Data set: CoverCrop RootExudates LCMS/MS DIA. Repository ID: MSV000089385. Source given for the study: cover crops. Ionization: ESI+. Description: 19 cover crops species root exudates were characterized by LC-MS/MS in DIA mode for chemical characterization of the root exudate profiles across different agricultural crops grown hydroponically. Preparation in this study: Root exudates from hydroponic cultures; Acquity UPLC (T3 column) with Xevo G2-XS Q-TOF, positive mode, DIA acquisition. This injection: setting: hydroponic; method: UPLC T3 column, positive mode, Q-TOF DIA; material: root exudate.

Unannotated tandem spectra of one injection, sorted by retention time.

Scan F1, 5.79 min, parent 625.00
BEGIN PEAKS
* 229.048 -> 100
* 435.127 -> 84
* 479.189 -> 60
* 207.066 -> 51
* 149.024 -> 46
* 315.178 -> 44
* 519.277 -> 23
* 114.091 -> 21
* 436.130 -> 16
* 475.251 -> 15
* 480.193 -> 15
* 265.108 -> 15
* 171.006 -> 12
* 240.175 -> 12
END PEAKS

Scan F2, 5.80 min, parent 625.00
BEGIN PEAKS
* 229.048 -> 100
* 435.130 -> 92
* 479.190 -> 82
* 207.066 -> 58
* 315.178 -> 58
* 149.024 -> 56
* 519.278 -> 53
* 114.092 -> 33
* 303.206 -> 29
* 221.128 -> 23
* 510.197 -> 19
* 265.109 -> 19
* 463.287 -> 19
* 480.194 -> 18
END PEAKS

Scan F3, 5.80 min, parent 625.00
BEGIN PEAKS
* 479.190 -> 100
* 303.206 -> 75
* 519.278 -> 74
* 229.048 -> 71
* 435.141 -> 65
* 315.177 -> 63
* 149.023 -> 58
* 207.066 -> 56
* 221.129 -> 49
* 114.092 -> 36
* 222.130 -> 28
* 442.247 -> 28
* 265.108 -> 26
* 435.170 -> 24
END PEAKS

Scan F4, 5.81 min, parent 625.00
BEGIN PEAKS
* 303.207 -> 100
* 479.190 -> 74
* 221.128 -> 61
* 149.023 -> 44
* 222.129 -> 43
* 519.277 -> 42
* 315.177 -> 38
* 435.163 -> 37
* 207.065 -> 37
* 442.246 -> 35
* 604.336 -> 34
* 114.092 -> 31
* 229.047 -> 26
* 265.107 -> 21
END PEAKS

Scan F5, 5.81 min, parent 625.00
BEGIN PEAKS
* 303.207 -> 100
* 221.129 -> 64
* 222.129 -> 59
* 479.189 -> 57
* 442.246 -> 44
* 604.334 -> 44
* 149.024 -> 38
* 207.066 -> 28
* 435.162 -> 27
* 114.092 -> 25
* 604.837 -> 23
* 315.177 -> 23
* 304.210 -> 21
* 519.278 -> 18
END PEAKS

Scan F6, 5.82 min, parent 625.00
BEGIN PEAKS
* 303.207 -> 100
* 222.128 -> 69
* 221.129 -> 62
* 442.246 -> 48
* 604.335 -> 43
* 479.187 -> 40
* 149.024 -> 39
* 207.066 -> 30
* 513.137 -> 27
* 604.837 -> 25
* 114.092 -> 23
* 229.048 -> 22
* 442.747 -> 21
* 304.211 -> 21
END PEAKS

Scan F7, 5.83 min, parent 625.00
BEGIN PEAKS
* 303.207 -> 100
* 222.128 -> 88
* 442.246 -> 64
* 221.129 -> 63
* 229.048 -> 52
* 149.024 -> 52
* 207.066 -> 47
* 604.334 -> 45
* 435.129 -> 44
* 513.137 -> 43
* 479.163 -> 33
* 265.108 -> 32
* 114.092 -> 29
* 598.228 -> 25
END PEAKS

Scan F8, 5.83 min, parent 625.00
BEGIN PEAKS
* 229.048 -> 100
* 435.127 -> 79
* 222.128 -> 70
* 207.066 -> 67
* 303.207 -> 64
* 149.024 -> 62
* 442.246 -> 54
* 513.137 -> 51
* 479.157 -> 45
* 221.128 -> 44
* 265.107 -> 35
* 114.092 -> 34
* 598.229 -> 29
* 519.277 -> 27
END PEAKS

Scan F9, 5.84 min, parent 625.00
BEGIN PEAKS
* 229.048 -> 100
* 435.127 -> 80
* 207.066 -> 59
* 149.024 -> 55
* 222.129 -> 35
* 479.154 -> 34
* 513.138 -> 33
* 265.108 -> 30
* 519.277 -> 27
* 114.092 -> 27
* 303.207 -> 24
* 246.243 -> 23
* 442.246 -> 23
* 244.207 -> 22
END PEAKS

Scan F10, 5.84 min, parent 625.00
BEGIN PEAKS
* 229.048 -> 100
* 435.126 -> 78
* 207.066 -> 57
* 149.024 -> 54
* 479.153 -> 31
* 519.278 -> 30
* 265.108 -> 29
* 246.243 -> 25
* 114.092 -> 23
* 513.137 -> 23
* 244.206 -> 21
* 222.129 -> 18
* 464.259 -> 18
* 363.143 -> 16
END PEAKS

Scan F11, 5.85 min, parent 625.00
BEGIN PEAKS
* 229.048 -> 100
* 435.126 -> 74
* 149.024 -> 60
* 207.066 -> 59
* 479.153 -> 34
* 519.278 -> 32
* 265.108 -> 32
* 464.258 -> 30
* 246.244 -> 29
* 114.091 -> 26
* 363.142 -> 24
* 244.206 -> 19
* 221.076 -> 18
* 510.197 -> 18
END PEAKS

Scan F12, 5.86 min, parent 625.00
BEGIN PEAKS
* 229.048 -> 100
* 149.024 -> 87
* 207.066 -> 77
* 435.126 -> 73
* 363.142 -> 48
* 265.108 -> 45
* 479.154 -> 45
* 464.259 -> 43
* 114.091 -> 39
* 519.278 -> 39
* 246.243 -> 32
* 510.196 -> 29
* 221.075 -> 28
* 244.206 -> 19
END PEAKS

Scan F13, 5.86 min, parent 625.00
BEGIN PEAKS
* 149.024 -> 100
* 207.066 -> 76
* 363.143 -> 75
* 229.048 -> 74
* 265.108 -> 54
* 479.155 -> 53
* 519.278 -> 45
* 435.126 -> 44
* 114.092 -> 43
* 464.258 -> 34
* 221.076 -> 29
* 510.196 -> 29
* 246.243 -> 24
* 98.984 -> 22
END PEAKS

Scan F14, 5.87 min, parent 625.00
BEGIN PEAKS
* 149.024 -> 100
* 363.141 -> 78
* 207.066 -> 66
* 479.157 -> 52
* 265.107 -> 51
* 229.048 -> 44
* 519.277 -> 43
* 114.092 -> 39
* 403.100 -> 26
* 415.194 -> 25
* 510.197 -> 25
* 464.259 -> 19
* 435.127 -> 18
* 279.094 -> 18
END PEAKS

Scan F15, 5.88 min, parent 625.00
BEGIN PEAKS
* 149.024 -> 100
* 363.142 -> 85
* 207.066 -> 63
* 479.162 -> 58
* 265.108 -> 48
* 519.278 -> 45
* 403.101 -> 36
* 114.092 -> 35
* 229.048 -> 31
* 415.194 -> 24
* 348.253 -> 21
* 510.196 -> 18
* 240.175 -> 18
* 121.029 -> 17
END PEAKS

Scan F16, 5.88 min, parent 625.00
BEGIN PEAKS
* 149.024 -> 100
* 363.142 -> 79
* 207.066 -> 61
* 348.253 -> 46
* 519.277 -> 43
* 403.100 -> 42
* 265.108 -> 40
* 479.166 -> 38
* 229.048 -> 34
* 114.092 -> 32
* 479.192 -> 26
* 240.175 -> 22
* 415.194 -> 21
* 121.029 -> 16
END PEAKS

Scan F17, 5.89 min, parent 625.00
BEGIN PEAKS
* 149.024 -> 100
* 348.253 -> 82
* 363.142 -> 77
* 207.066 -> 64
* 403.100 -> 47
* 519.277 -> 43
* 479.191 -> 37
* 265.108 -> 35
* 229.048 -> 33
* 479.166 -> 33
* 114.091 -> 33
* 240.175 -> 29
* 464.257 -> 28
* 358.273 -> 19
END PEAKS

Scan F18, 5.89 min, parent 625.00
BEGIN PEAKS
* 348.254 -> 100
* 149.024 -> 82
* 207.066 -> 59
* 363.142 -> 53
* 403.100 -> 48
* 464.258 -> 45
* 519.278 -> 33
* 114.092 -> 33
* 229.049 -> 33
* 265.108 -> 31
* 240.175 -> 30
* 358.274 -> 29
* 479.170 -> 27
* 349.257 -> 24
END PEAKS

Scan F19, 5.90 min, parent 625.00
BEGIN PEAKS
* 348.254 -> 100
* 149.024 -> 72
* 464.259 -> 62
* 207.066 -> 55
* 403.100 -> 51
* 229.048 -> 38
* 363.143 -> 29
* 114.092 -> 29
* 563.305 -> 29
* 265.108 -> 29
* 554.222 -> 27
* 358.274 -> 26
* 464.760 -> 26
* 519.278 -> 24
END PEAKS

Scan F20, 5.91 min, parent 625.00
BEGIN PEAKS
* 348.254 -> 100
* 149.024 -> 91
* 464.259 -> 81
* 403.100 -> 76
* 207.066 -> 75
* 563.304 -> 54
* 229.047 -> 53
* 114.092 -> 36
* 554.223 -> 36
* 265.108 -> 34
* 464.761 -> 33
* 479.157 -> 32
* 315.113 -> 23
* 240.175 -> 23
END PEAKS

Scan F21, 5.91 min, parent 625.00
BEGIN PEAKS
* 149.024 -> 100
* 403.100 -> 98
* 348.253 -> 80
* 207.066 -> 76
* 229.047 -> 62
* 464.258 -> 60
* 563.303 -> 48
* 554.222 -> 38
* 265.108 -> 30
* 114.091 -> 29
* 464.760 -> 26
* 315.113 -> 22
* 479.153 -> 20
* 406.303 -> 20
END PEAKS

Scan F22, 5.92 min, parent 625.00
BEGIN PEAKS
* 149.024 -> 100
* 403.100 -> 96
* 207.066 -> 73
* 348.254 -> 66
* 229.048 -> 63
* 554.223 -> 38
* 464.258 -> 36
* 563.304 -> 26
* 114.092 -> 26
* 265.109 -> 25
* 363.143 -> 19
* 406.304 -> 17
* 315.114 -> 16
* 404.104 -> 16
END PEAKS

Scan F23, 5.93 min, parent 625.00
BEGIN PEAKS
* 149.024 -> 100
* 403.100 -> 94
* 207.066 -> 71
* 348.254 -> 62
* 229.048 -> 60
* 554.223 -> 45
* 114.092 -> 27
* 363.143 -> 22
* 464.258 -> 21
* 265.108 -> 20
* 404.104 -> 17
* 486.271 -> 15
* 349.257 -> 15
* 557.163 -> 14
END PEAKS

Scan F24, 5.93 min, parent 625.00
BEGIN PEAKS
* 149.024 -> 100
* 403.100 -> 89
* 207.066 -> 72
* 348.254 -> 58
* 554.223 -> 57
* 229.048 -> 54
* 363.142 -> 31
* 114.092 -> 29
* 557.163 -> 27
* 265.108 -> 22
* 486.271 -> 21
* 519.278 -> 18
* 404.104 -> 16
* 121.029 -> 16
END PEAKS

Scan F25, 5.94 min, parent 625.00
BEGIN PEAKS
* 149.023 -> 100
* 403.100 -> 81
* 207.066 -> 74
* 554.222 -> 71
* 557.163 -> 57
* 229.047 -> 53
* 348.253 -> 46
* 363.142 -> 45
* 114.092 -> 37
* 519.277 -> 34
* 486.271 -> 29
* 265.108 -> 29
* 317.183 -> 24
* 240.175 -> 19
END PEAKS

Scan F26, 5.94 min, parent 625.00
BEGIN PEAKS
* 149.024 -> 100
* 557.163 -> 88
* 207.066 -> 76
* 403.100 -> 73
* 554.223 -> 68
* 363.142 -> 52
* 229.048 -> 47
* 519.277 -> 44
* 114.091 -> 43
* 265.108 -> 30
* 317.183 -> 28
* 486.271 -> 26
* 558.166 -> 25
* 348.253 -> 23
END PEAKS

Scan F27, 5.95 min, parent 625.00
BEGIN PEAKS
* 557.163 -> 100
* 149.023 -> 89
* 207.066 -> 66
* 403.100 -> 65
* 554.222 -> 49
* 363.142 -> 46
* 229.048 -> 44
* 114.092 -> 39
* 519.277 -> 37
* 389.250 -> 28
* 265.109 -> 25
* 475.251 -> 24
* 558.166 -> 24
* 240.175 -> 17
END PEAKS

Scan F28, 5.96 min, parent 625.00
BEGIN PEAKS
* 149.024 -> 100
* 557.163 -> 83
* 403.100 -> 82
* 207.066 -> 71
* 229.048 -> 53
* 363.143 -> 42
* 554.223 -> 41
* 389.251 -> 40
* 114.092 -> 35
* 519.278 -> 27
* 475.251 -> 25
* 265.110 -> 24
* 558.166 -> 20
* 84.960 -> 17
END PEAKS

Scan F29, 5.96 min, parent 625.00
BEGIN PEAKS
* 149.024 -> 100
* 403.100 -> 94
* 207.066 -> 72
* 229.047 -> 59
* 389.251 -> 41
* 557.163 -> 41
* 114.092 -> 31
* 363.142 -> 26
* 554.223 -> 26
* 563.303 -> 21
* 265.109 -> 19
* 404.103 -> 16
* 475.251 -> 16
* 84.960 -> 15
END PEAKS

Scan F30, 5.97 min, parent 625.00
BEGIN PEAKS
* 403.100 -> 100
* 149.023 -> 92
* 207.066 -> 74
* 229.048 -> 61
* 389.251 -> 39
* 563.303 -> 29
* 114.092 -> 29
* 486.271 -> 26
* 265.111 -> 20
* 254.191 -> 17
* 557.163 -> 16
* 404.104 -> 16
* 240.175 -> 15
* 363.142 -> 15
END PEAKS

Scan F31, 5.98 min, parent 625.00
BEGIN PEAKS
* 403.100 -> 100
* 149.024 -> 95
* 207.066 -> 74
* 229.048 -> 62
* 486.272 -> 49
* 389.251 -> 48
* 563.304 -> 41
* 114.092 -> 34
* 265.111 -> 25
* 486.774 -> 20
* 404.105 -> 19
* 240.175 -> 17
* 523.290 -> 16
* 254.190 -> 16
END PEAKS

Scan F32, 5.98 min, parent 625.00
BEGIN PEAKS
* 149.024 -> 100
* 389.251 -> 96
* 486.271 -> 94
* 403.100 -> 93
* 207.065 -> 82
* 229.048 -> 65
* 563.303 -> 50
* 114.091 -> 47
* 486.773 -> 45
* 265.110 -> 32
* 240.175 -> 22
* 252.175 -> 22
* 519.388 -> 21
* 254.190 -> 21
END PEAKS

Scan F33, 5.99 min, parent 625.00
BEGIN PEAKS
* 389.251 -> 100
* 486.272 -> 80
* 149.024 -> 48
* 207.066 -> 42
* 403.100 -> 39
* 486.774 -> 35
* 563.304 -> 32
* 114.091 -> 32
* 229.048 -> 27
* 265.111 -> 24
* 390.254 -> 19
* 252.175 -> 16
* 519.277 -> 16
* 84.960 -> 15
END PEAKS

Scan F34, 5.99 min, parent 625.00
BEGIN PEAKS
* 389.251 -> 100
* 486.272 -> 55
* 149.024 -> 31
* 207.066 -> 28
* 479.190 -> 27
* 114.092 -> 26
* 563.304 -> 25
* 486.774 -> 24
* 390.254 -> 18
* 519.278 -> 18
* 265.108 -> 15
* 403.100 -> 15
* 537.195 -> 14
* 252.175 -> 14
END PEAKS

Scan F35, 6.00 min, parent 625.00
BEGIN PEAKS
* 389.251 -> 100
* 479.191 -> 55
* 563.304 -> 30
* 149.024 -> 30
* 486.272 -> 30
* 114.092 -> 24
* 207.066 -> 23
* 390.255 -> 19
* 519.277 -> 19
* 607.328 -> 17
* 265.109 -> 17
* 252.175 -> 15
* 568.239 -> 14
* 480.194 -> 13
END PEAKS

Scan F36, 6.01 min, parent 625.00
BEGIN PEAKS
* 389.251 -> 100
* 479.190 -> 89
* 563.303 -> 37
* 149.024 -> 33
* 607.330 -> 26
* 207.066 -> 24
* 480.193 -> 22
* 114.091 -> 20
* 390.254 -> 19
* 519.277 -> 18
* 265.108 -> 16
* 568.237 -> 15
* 486.271 -> 15
* 252.175 -> 14
END PEAKS

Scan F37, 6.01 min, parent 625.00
BEGIN PEAKS
* 479.190 -> 100
* 389.251 -> 98
* 563.303 -> 36
* 149.024 -> 30
* 480.194 -> 25
* 607.330 -> 23
* 207.066 -> 21
* 390.254 -> 18
* 114.092 -> 16
* 265.109 -> 15
* 568.239 -> 13
* 441.210 -> 12
* 519.278 -> 12
* 510.197 -> 12
END PEAKS

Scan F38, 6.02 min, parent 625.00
BEGIN PEAKS
* 389.251 -> 100
* 479.190 -> 90
* 149.023 -> 26
* 563.304 -> 26
* 480.194 -> 22
* 390.254 -> 20
* 207.066 -> 18
* 493.168 -> 17
* 607.329 -> 15
* 510.196 -> 15
* 114.092 -> 14
* 265.108 -> 13
* 441.209 -> 12
* 291.157 -> 10
END PEAKS

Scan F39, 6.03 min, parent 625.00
BEGIN PEAKS
* 389.251 -> 100
* 479.190 -> 67
* 149.024 -> 23
* 493.168 -> 23
* 390.255 -> 20
* 207.066 -> 17
* 563.303 -> 17
* 510.196 -> 17
* 480.194 -> 16
* 265.108 -> 13
* 114.091 -> 12
* 291.156 -> 10
* 441.210 -> 9
* 607.330 -> 8
END PEAKS

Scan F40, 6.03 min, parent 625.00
BEGIN PEAKS
* 389.251 -> 100
* 479.190 -> 49
* 493.168 -> 29
* 390.254 -> 20
* 149.024 -> 19
* 510.197 -> 17
* 207.066 -> 16
* 265.108 -> 12
* 563.304 -> 12
* 480.194 -> 12
* 114.092 -> 11
* 601.189 -> 11
* 291.157 -> 10
* 441.211 -> 7
END PEAKS

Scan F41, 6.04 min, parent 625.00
BEGIN PEAKS
* 389.251 -> 100
* 479.190 -> 43
* 493.169 -> 34
* 601.189 -> 27
* 390.254 -> 19
* 149.024 -> 17
* 510.196 -> 15
* 207.066 -> 14
* 265.107 -> 12
* 266.174 -> 12
* 563.303 -> 11
* 114.092 -> 11
* 480.194 -> 10
* 291.157 -> 9
END PEAKS

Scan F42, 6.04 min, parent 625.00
BEGIN PEAKS
* 389.251 -> 100
* 601.189 -> 46
* 479.190 -> 42
* 493.169 -> 34
* 390.255 -> 18
* 266.173 -> 15
* 149.024 -> 15
* 265.108 -> 13
* 602.193 -> 13
* 563.302 -> 12
* 207.066 -> 12
* 114.092 -> 11
* 480.194 -> 11
* 510.195 -> 10
END PEAKS

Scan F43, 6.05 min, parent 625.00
BEGIN PEAKS
* 389.251 -> 100
* 601.189 -> 69
* 479.190 -> 43
* 493.169 -> 33
* 602.193 -> 20
* 390.255 -> 19
* 149.024 -> 15
* 265.108 -> 12
* 563.303 -> 12
* 207.066 -> 12
* 266.173 -> 11
* 508.285 -> 11
* 480.194 -> 11
* 114.092 -> 9
END PEAKS

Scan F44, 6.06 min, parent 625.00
BEGIN PEAKS
* 389.251 -> 100
* 601.189 -> 98
* 479.190 -> 40
* 493.168 -> 33
* 602.193 -> 28
* 390.254 -> 19
* 508.284 -> 16
* 149.023 -> 15
* 265.108 -> 11
* 207.066 -> 11
* 563.303 -> 10
* 480.194 -> 10
* 114.092 -> 10
* 222.128 -> 9
END PEAKS

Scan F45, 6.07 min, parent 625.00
BEGIN PEAKS
* 601.189 -> 100
* 389.251 -> 88
* 479.190 -> 45
* 493.168 -> 32
* 602.193 -> 30
* 508.284 -> 22
* 390.254 -> 17
* 149.024 -> 16
* 222.128 -> 16
* 207.066 -> 12
* 480.194 -> 11
* 265.107 -> 10
* 114.092 -> 10
* 508.787 -> 10
END PEAKS

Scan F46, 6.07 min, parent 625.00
BEGIN PEAKS
* 389.251 -> 100
* 601.190 -> 88
* 479.191 -> 73
* 493.169 -> 41
* 602.193 -> 24
* 222.128 -> 22
* 508.286 -> 22
* 390.255 -> 20
* 149.024 -> 19
* 480.195 -> 17
* 114.092 -> 14
* 207.066 -> 14
* 265.108 -> 12
* 508.788 -> 10
END PEAKS

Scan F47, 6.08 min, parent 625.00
BEGIN PEAKS
* 389.251 -> 100
* 479.191 -> 94
* 601.190 -> 44
* 493.169 -> 41
* 222.128 -> 25
* 480.195 -> 23
* 390.256 -> 19
* 149.024 -> 18
* 207.066 -> 15
* 114.091 -> 15
* 265.108 -> 14
* 508.285 -> 14
* 602.193 -> 13
* 435.201 -> 12
END PEAKS

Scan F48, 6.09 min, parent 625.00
BEGIN PEAKS
* 479.191 -> 100
* 389.251 -> 95
* 493.169 -> 38
* 222.129 -> 31
* 480.194 -> 25
* 601.190 -> 17
* 390.254 -> 17
* 114.092 -> 17
* 149.024 -> 16
* 207.066 -> 15
* 435.200 -> 14
* 265.107 -> 12
* 563.304 -> 12
* 607.329 -> 11
END PEAKS

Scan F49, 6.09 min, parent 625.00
BEGIN PEAKS
* 479.190 -> 100
* 389.251 -> 83
* 222.128 -> 44
* 493.169 -> 33
* 480.194 -> 24
* 114.092 -> 19
* 390.255 -> 16
* 563.303 -> 16
* 149.024 -> 16
* 207.066 -> 15
* 607.330 -> 13
* 435.200 -> 13
* 406.303 -> 13
* 265.107 -> 12
END PEAKS

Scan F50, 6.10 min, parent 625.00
BEGIN PEAKS
* 479.190 -> 100
* 389.251 -> 87
* 222.129 -> 66
* 441.209 -> 34
* 493.168 -> 34
* 114.092 -> 26
* 480.194 -> 24
* 563.304 -> 22
* 207.066 -> 21
* 149.024 -> 20
* 265.109 -> 17
* 406.303 -> 16
* 519.277 -> 16
* 524.213 -> 15
END PEAKS

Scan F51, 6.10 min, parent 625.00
BEGIN PEAKS
* 479.190 -> 100
* 389.251 -> 99
* 222.128 -> 96
* 441.210 -> 87
* 493.169 -> 43
* 114.092 -> 38
* 207.066 -> 31
* 149.024 -> 30
* 387.235 -> 29
* 563.303 -> 28
* 519.278 -> 27
* 619.441 -> 26
* 265.109 -> 24
* 524.212 -> 24
END PEAKS

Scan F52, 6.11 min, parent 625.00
BEGIN PEAKS
* 441.210 -> 100
* 479.191 -> 79
* 222.128 -> 72
* 389.251 -> 72
* 619.441 -> 56
* 114.092 -> 44
* 387.235 -> 41
* 493.169 -> 36
* 207.066 -> 34
* 149.024 -> 34
* 607.329 -> 32
* 315.117 -> 28
* 519.276 -> 26
* 524.213 -> 26
END PEAKS

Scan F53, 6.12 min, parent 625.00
BEGIN PEAKS
* 479.191 -> 100
* 619.441 -> 83
* 441.210 -> 78
* 607.330 -> 63
* 389.251 -> 56
* 315.117 -> 50
* 222.129 -> 49
* 387.235 -> 49
* 114.092 -> 46
* 207.066 -> 38
* 416.316 -> 37
* 149.024 -> 36
* 493.169 -> 33
* 453.210 -> 32
END PEAKS

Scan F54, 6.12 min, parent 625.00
BEGIN PEAKS
* 479.190 -> 100
* 607.330 -> 94
* 506.356 -> 72
* 619.440 -> 57
* 416.315 -> 52
* 315.116 -> 47
* 387.235 -> 46
* 114.092 -> 40
* 441.210 -> 35
* 563.303 -> 35
* 389.250 -> 34
* 530.297 -> 33
* 453.210 -> 32
* 207.065 -> 29
END PEAKS

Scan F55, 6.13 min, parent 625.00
BEGIN PEAKS
* 506.356 -> 100
* 607.330 -> 82
* 479.190 -> 76
* 416.316 -> 57
* 530.297 -> 43
* 387.236 -> 40
* 563.303 -> 39
* 315.116 -> 35
* 114.092 -> 32
* 619.439 -> 31
* 507.359 -> 26
* 207.066 -> 24
* 608.334 -> 24
* 453.211 -> 23
END PEAKS

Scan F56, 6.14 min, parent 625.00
BEGIN PEAKS
* 506.356 -> 100
* 607.329 -> 63
* 530.297 -> 54
* 479.190 -> 50
* 416.316 -> 49
* 563.304 -> 42
* 387.235 -> 39
* 507.360 -> 27
* 114.092 -> 27
* 530.800 -> 24
* 358.274 -> 22
* 315.117 -> 20
* 608.333 -> 19
* 207.066 -> 17
END PEAKS

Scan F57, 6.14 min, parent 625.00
BEGIN PEAKS
* 506.356 -> 100
* 530.297 -> 62
* 607.330 -> 59
* 416.315 -> 50
* 563.303 -> 47
* 387.235 -> 47
* 114.092 -> 36
* 479.190 -> 34
* 304.097 -> 32
* 530.799 -> 28
* 507.358 -> 27
* 433.277 -> 22
* 358.273 -> 21
* 207.066 -> 21
END PEAKS

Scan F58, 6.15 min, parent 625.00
BEGIN PEAKS
* 506.356 -> 100
* 607.330 -> 93
* 387.235 -> 81
* 304.097 -> 71
* 530.298 -> 65
* 114.092 -> 61
* 563.303 -> 56
* 416.316 -> 53
* 524.213 -> 46
* 433.278 -> 39
* 619.440 -> 34
* 530.799 -> 34
* 207.065 -> 32
* 389.251 -> 31
END PEAKS

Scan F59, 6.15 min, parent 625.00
BEGIN PEAKS
* 607.330 -> 100
* 619.439 -> 70
* 387.235 -> 69
* 304.098 -> 60
* 114.092 -> 58
* 524.212 -> 53
* 506.356 -> 41
* 563.304 -> 40
* 433.277 -> 38
* 207.066 -> 35
* 530.297 -> 32
* 149.024 -> 28
* 389.248 -> 27
* 608.332 -> 26
END PEAKS

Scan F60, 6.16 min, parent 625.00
BEGIN PEAKS
* 619.440 -> 100
* 607.330 -> 87
* 524.211 -> 62
* 387.235 -> 60
* 114.092 -> 54
* 433.277 -> 37
* 620.443 -> 34
* 304.097 -> 31
* 207.066 -> 27
* 389.249 -> 26
* 563.303 -> 25
* 149.024 -> 25
* 608.333 -> 25
* 84.960 -> 24
END PEAKS

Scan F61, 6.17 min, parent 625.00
BEGIN PEAKS
* 619.441 -> 100
* 524.213 -> 57
* 607.330 -> 55
* 387.235 -> 42
* 114.092 -> 40
* 620.444 -> 34
* 433.278 -> 30
* 289.141 -> 28
* 367.116 -> 27
* 149.024 -> 24
* 461.142 -> 23
* 207.066 -> 23
* 265.109 -> 22
* 279.094 -> 20
END PEAKS

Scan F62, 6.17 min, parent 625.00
BEGIN PEAKS
* 619.440 -> 100
* 607.329 -> 53
* 524.212 -> 52
* 367.116 -> 50
* 461.142 -> 46
* 114.092 -> 41
* 433.277 -> 38
* 387.235 -> 36
* 149.024 -> 35
* 315.115 -> 33
* 289.141 -> 32
* 620.443 -> 32
* 207.066 -> 29
* 265.108 -> 25
END PEAKS

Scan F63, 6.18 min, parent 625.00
BEGIN PEAKS
* 461.143 -> 100
* 619.440 -> 84
* 367.116 -> 76
* 607.330 -> 75
* 315.115 -> 60
* 114.092 -> 53
* 149.024 -> 47
* 433.277 -> 44
* 524.212 -> 43
* 265.108 -> 41
* 207.066 -> 36
* 387.235 -> 35
* 289.141 -> 33
* 620.445 -> 28
END PEAKS

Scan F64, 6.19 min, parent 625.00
BEGIN PEAKS
* 461.143 -> 100
* 607.330 -> 46
* 367.116 -> 42
* 315.114 -> 38
* 329.136 -> 34
* 265.108 -> 31
* 149.024 -> 31
* 619.440 -> 27
* 114.092 -> 27
* 207.066 -> 25
* 433.277 -> 22
* 462.145 -> 20
* 247.059 -> 19
* 524.212 -> 17
END PEAKS

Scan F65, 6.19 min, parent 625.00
BEGIN PEAKS
* 461.142 -> 100
* 329.136 -> 56
* 265.108 -> 29
* 607.330 -> 26
* 207.066 -> 21
* 462.146 -> 21
* 315.114 -> 21
* 149.024 -> 20
* 114.092 -> 20
* 367.115 -> 19
* 247.059 -> 16
* 433.277 -> 15
* 91.054 -> 15
* 552.311 -> 14
END PEAKS

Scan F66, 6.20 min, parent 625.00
BEGIN PEAKS
* 461.142 -> 100
* 329.137 -> 89
* 265.108 -> 28
* 539.330 -> 27
* 462.145 -> 21
* 207.066 -> 19
* 149.024 -> 19
* 552.312 -> 18
* 330.140 -> 17
* 114.092 -> 16
* 247.058 -> 16
* 607.331 -> 16
* 91.055 -> 15
* 281.115 -> 15
END PEAKS

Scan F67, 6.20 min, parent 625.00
BEGIN PEAKS
* 329.137 -> 100
* 461.142 -> 79
* 539.330 -> 36
* 265.108 -> 23
* 330.140 -> 18
* 462.146 -> 18
* 552.311 -> 15
* 207.066 -> 14
* 91.054 -> 13
* 149.024 -> 13
* 247.058 -> 13
* 128.063 -> 12
* 114.092 -> 12
* 281.115 -> 12
END PEAKS

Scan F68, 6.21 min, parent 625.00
BEGIN PEAKS
* 329.136 -> 100
* 461.142 -> 68
* 539.330 -> 32
* 265.108 -> 18
* 330.140 -> 18
* 462.146 -> 13
* 207.066 -> 11
* 552.311 -> 11
* 128.062 -> 11
* 91.054 -> 11
* 247.058 -> 11
* 149.024 -> 11
* 155.086 -> 10
* 563.303 -> 9
END PEAKS

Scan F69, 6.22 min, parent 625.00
BEGIN PEAKS
* 329.136 -> 100
* 461.142 -> 72
* 539.330 -> 22
* 330.140 -> 18
* 265.108 -> 16
* 462.146 -> 15
* 247.058 -> 12
* 207.066 -> 11
* 149.024 -> 10
* 91.055 -> 10
* 128.063 -> 10
* 510.197 -> 10
* 155.086 -> 9
* 215.092 -> 9
END PEAKS

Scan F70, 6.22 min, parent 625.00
BEGIN PEAKS
* 329.136 -> 100
* 461.142 -> 82
* 330.140 -> 18
* 265.107 -> 17
* 462.145 -> 17
* 247.058 -> 13
* 539.329 -> 13
* 207.065 -> 12
* 149.023 -> 12
* 510.196 -> 11
* 607.330 -> 10
* 215.091 -> 10
* 554.222 -> 10
* 114.092 -> 10
END PEAKS

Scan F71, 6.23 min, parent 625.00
BEGIN PEAKS
* 461.142 -> 100
* 329.136 -> 97
* 462.146 -> 22
* 265.109 -> 18
* 330.140 -> 18
* 247.058 -> 16
* 510.196 -> 15
* 149.024 -> 14
* 554.224 -> 14
* 207.066 -> 14
* 215.092 -> 13
* 114.092 -> 12
* 619.441 -> 10
* 607.331 -> 10
END PEAKS

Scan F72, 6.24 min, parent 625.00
BEGIN PEAKS
* 461.142 -> 100
* 329.137 -> 60
* 462.146 -> 21
* 554.223 -> 17
* 265.108 -> 17
* 247.058 -> 16
* 207.066 -> 14
* 619.441 -> 14
* 149.024 -> 14
* 510.196 -> 14
* 215.092 -> 13
* 114.092 -> 11
* 330.140 -> 11
* 607.330 -> 9
END PEAKS

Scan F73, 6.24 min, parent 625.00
BEGIN PEAKS
* 461.142 -> 100
* 329.136 -> 27
* 462.146 -> 21
* 554.222 -> 19
* 265.108 -> 17
* 247.059 -> 16
* 149.024 -> 14
* 215.092 -> 13
* 207.066 -> 13
* 619.440 -> 13
* 238.159 -> 13
* 607.330 -> 10
* 114.092 -> 10
* 479.191 -> 10
END PEAKS

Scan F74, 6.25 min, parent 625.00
BEGIN PEAKS
* 461.143 -> 100
* 554.223 -> 21
* 462.146 -> 21
* 265.108 -> 17
* 238.160 -> 17
* 247.059 -> 15
* 607.331 -> 14
* 207.066 -> 14
* 149.024 -> 14
* 215.092 -> 13
* 479.191 -> 11
* 329.137 -> 9
* 114.092 -> 9
* 619.441 -> 8
END PEAKS

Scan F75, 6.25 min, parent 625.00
BEGIN PEAKS
* 461.142 -> 100
* 554.222 -> 26
* 462.146 -> 21
* 265.108 -> 20
* 607.330 -> 19
* 238.159 -> 17
* 207.066 -> 16
* 247.058 -> 15
* 149.024 -> 15
* 215.092 -> 13
* 479.190 -> 11
* 222.128 -> 10
* 114.092 -> 8
* 563.304 -> 7
END PEAKS

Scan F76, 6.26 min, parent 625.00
BEGIN PEAKS
* 461.142 -> 100
* 554.223 -> 30
* 265.109 -> 22
* 462.145 -> 21
* 607.330 -> 20
* 207.066 -> 17
* 222.128 -> 15
* 247.059 -> 14
* 149.024 -> 14
* 238.159 -> 14
* 215.092 -> 12
* 479.190 -> 11
* 563.305 -> 9
* 114.092 -> 9
END PEAKS

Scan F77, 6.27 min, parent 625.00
BEGIN PEAKS
* 461.143 -> 100
* 554.223 -> 31
* 265.107 -> 23
* 462.146 -> 21
* 207.066 -> 20
* 222.128 -> 19
* 607.330 -> 19
* 149.024 -> 15
* 247.059 -> 14
* 479.191 -> 12
* 215.092 -> 12
* 238.159 -> 11
* 152.108 -> 11
* 563.305 -> 10
END PEAKS

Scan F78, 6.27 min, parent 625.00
BEGIN PEAKS
* 461.142 -> 100
* 554.223 -> 30
* 265.108 -> 24
* 207.066 -> 23
* 222.128 -> 23
* 462.146 -> 21
* 152.108 -> 20
* 479.191 -> 19
* 149.024 -> 17
* 607.330 -> 15
* 247.059 -> 15
* 215.092 -> 14
* 574.323 -> 14
* 114.092 -> 12
END PEAKS

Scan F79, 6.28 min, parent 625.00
BEGIN PEAKS
* 461.143 -> 100
* 479.191 -> 30
* 207.066 -> 27
* 265.109 -> 23
* 554.223 -> 23
* 152.107 -> 22
* 462.147 -> 21
* 149.024 -> 21
* 222.129 -> 21
* 281.116 -> 17
* 247.059 -> 15
* 114.092 -> 15
* 238.159 -> 14
* 215.092 -> 14
END PEAKS

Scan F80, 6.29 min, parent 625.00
BEGIN PEAKS
* 461.143 -> 100
* 479.191 -> 41
* 207.066 -> 33
* 281.115 -> 29
* 149.024 -> 27
* 265.108 -> 23
* 462.146 -> 22
* 222.129 -> 20
* 353.230 -> 19
* 152.107 -> 19
* 329.136 -> 18
* 114.091 -> 18
* 485.179 -> 18
* 247.059 -> 16
END PEAKS

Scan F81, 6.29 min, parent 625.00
BEGIN PEAKS
* 461.142 -> 100
* 479.190 -> 42
* 149.024 -> 38
* 207.065 -> 38
* 353.229 -> 34
* 281.116 -> 32
* 453.116 -> 28
* 265.108 -> 26
* 462.145 -> 22
* 247.059 -> 21
* 114.092 -> 18
* 485.179 -> 18
* 369.195 -> 17
* 222.128 -> 17
END PEAKS

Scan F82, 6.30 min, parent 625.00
BEGIN PEAKS
* 461.143 -> 100
* 453.116 -> 57
* 149.024 -> 54
* 207.066 -> 48
* 353.230 -> 47
* 479.191 -> 42
* 305.100 -> 37
* 265.108 -> 35
* 281.115 -> 28
* 247.058 -> 25
* 369.195 -> 23
* 114.091 -> 22
* 222.128 -> 21
* 261.111 -> 19
END PEAKS

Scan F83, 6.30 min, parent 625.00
BEGIN PEAKS
* 453.116 -> 100
* 461.143 -> 91
* 149.023 -> 78
* 353.229 -> 72
* 207.066 -> 65
* 305.100 -> 60
* 265.108 -> 53
* 479.192 -> 35
* 369.196 -> 35
* 247.058 -> 32
* 114.091 -> 31
* 261.110 -> 26
* 222.128 -> 21
* 281.115 -> 21
END PEAKS

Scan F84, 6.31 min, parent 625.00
BEGIN PEAKS
* 453.116 -> 100
* 353.229 -> 84
* 149.024 -> 80
* 461.142 -> 62
* 305.100 -> 59
* 207.066 -> 59
* 265.108 -> 51
* 369.195 -> 39
* 247.058 -> 29
* 114.092 -> 29
* 607.330 -> 26
* 268.207 -> 24
* 222.128 -> 22
* 454.120 -> 21
END PEAKS

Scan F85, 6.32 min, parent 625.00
BEGIN PEAKS
* 353.229 -> 100
* 453.116 -> 75
* 149.024 -> 56
* 207.066 -> 47
* 265.108 -> 47
* 305.100 -> 47
* 461.142 -> 45
* 369.195 -> 41
* 607.330 -> 31
* 568.238 -> 26
* 114.092 -> 24
* 247.059 -> 23
* 268.207 -> 23
* 354.232 -> 20
END PEAKS

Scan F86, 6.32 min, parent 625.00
BEGIN PEAKS
* 353.230 -> 100
* 369.195 -> 39
* 453.116 -> 37
* 149.024 -> 35
* 265.108 -> 32
* 461.143 -> 32
* 207.065 -> 31
* 568.238 -> 29
* 607.330 -> 24
* 305.101 -> 24
* 354.233 -> 19
* 114.092 -> 17
* 375.212 -> 16
* 493.168 -> 14
END PEAKS

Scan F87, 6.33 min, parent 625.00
BEGIN PEAKS
* 353.229 -> 100
* 369.196 -> 39
* 568.239 -> 27
* 493.169 -> 26
* 265.107 -> 26
* 461.143 -> 25
* 149.024 -> 25
* 207.066 -> 24
* 453.116 -> 20
* 354.233 -> 19
* 607.330 -> 18
* 375.211 -> 14
* 305.100 -> 13
* 114.092 -> 13
END PEAKS

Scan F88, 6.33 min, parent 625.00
BEGIN PEAKS
* 353.230 -> 100
* 493.169 -> 55
* 265.108 -> 36
* 369.195 -> 34
* 568.238 -> 32
* 149.024 -> 32
* 207.066 -> 29
* 461.142 -> 23
* 354.234 -> 19
* 453.117 -> 18
* 269.093 -> 17
* 607.329 -> 15
* 560.251 -> 13
* 114.091 -> 12
END PEAKS

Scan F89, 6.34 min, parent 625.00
BEGIN PEAKS
* 493.168 -> 100
* 353.229 -> 78
* 149.023 -> 73
* 265.107 -> 54
* 207.065 -> 49
* 568.238 -> 39
* 453.116 -> 29
* 369.195 -> 28
* 269.092 -> 23
* 461.142 -> 22
* 494.172 -> 22
* 121.029 -> 20
* 560.251 -> 19
* 305.100 -> 18
END PEAKS

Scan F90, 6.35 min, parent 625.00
BEGIN PEAKS
* 149.023 -> 100
* 493.168 -> 85
* 395.073 -> 51
* 207.065 -> 47
* 265.107 -> 43
* 121.029 -> 30
* 453.115 -> 25
* 353.229 -> 24
* 568.238 -> 24
* 494.172 -> 19
* 305.099 -> 15
* 269.093 -> 11
* 396.077 -> 10
* 560.250 -> 10
END PEAKS

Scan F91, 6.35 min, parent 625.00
BEGIN PEAKS
* 149.024 -> 100
* 395.074 -> 81
* 493.168 -> 61
* 207.066 -> 44
* 121.029 -> 34
* 265.107 -> 30
* 453.116 -> 16
* 396.077 -> 16
* 568.238 -> 15
* 494.172 -> 13
* 305.100 -> 10
* 150.027 -> 8
* 416.316 -> 8
* 411.039 -> 7
END PEAKS
